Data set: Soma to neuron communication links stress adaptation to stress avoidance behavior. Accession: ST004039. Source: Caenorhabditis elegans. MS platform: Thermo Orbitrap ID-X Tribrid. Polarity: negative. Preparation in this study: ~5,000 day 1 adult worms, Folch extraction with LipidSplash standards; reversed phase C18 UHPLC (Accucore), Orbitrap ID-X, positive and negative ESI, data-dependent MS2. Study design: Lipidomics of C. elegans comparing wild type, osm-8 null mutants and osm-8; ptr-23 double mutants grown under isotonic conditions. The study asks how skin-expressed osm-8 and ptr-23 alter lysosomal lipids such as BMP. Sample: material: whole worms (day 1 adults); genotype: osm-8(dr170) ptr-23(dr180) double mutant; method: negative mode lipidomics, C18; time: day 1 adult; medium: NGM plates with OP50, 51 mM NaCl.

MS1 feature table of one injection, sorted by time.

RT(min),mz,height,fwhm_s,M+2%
7.05,603.3017,4.6e4,18,-
7.05,448.2266,4.5e4,40,-
7.07,760.5128,2.4e5,9,-
7.07,796.5125,2.2e5,9,-
7.07,280.2361,6.1e4,87,-
7.07,587.3071,5.2e4,32,-
7.07,880.5695,5.1e4,8,-
7.07,297.0972,4.7e4,12,-
7.10,337.2360,5.1e4,55,-
7.12,485.3116,5.2e4,46,-
7.15,756.5171,1.0e5,14,-
7.15,778.5020,9.9e4,9,-
7.15,415.3424,8.1e4,6,-
7.15,281.1029,5.0e4,50,-
7.15,575.2704,4.9e4,43,-
7.17,930.5468,9.0e4,8,-
7.17,323.2954,7.4e4,6,-
7.17,305.1240,5.3e4,58,-
7.20,465.3560,8.4e4,11,-
7.20,395.1919,5.4e4,110,-
7.20,405.2489,5.0e4,113,-
7.20,565.2863,4.7e4,18,-
7.20,446.2473,4.6e4,17,-
7.22,507.3663,2.1e5,9,-
7.22,657.5097,1.5e5,6,-
7.22,503.2133,1.1e5,15,-
7.22,559.3121,6.4e4,62,-
7.22,429.2853,6.2e4,155,-
7.22,460.2631,5.2e4,15,-
7.22,399.3110,4.7e4,12,-
7.22,439.2698,4.6e4,17,-
7.25,693.4494,3.6e5,8,-
7.25,423.3839,1.8e5,11,-
7.25,397.3318,1.1e5,23,-
7.25,858.5852,1.0e5,9,-
7.25,439.3788,4.8e4,23,-
7.25,367.1758,4.7e4,11,-
7.27,968.5618,3.2e5,15,20
7.27,368.3166,9.3e4,8,-
7.27,330.1637,6.3e4,225,-
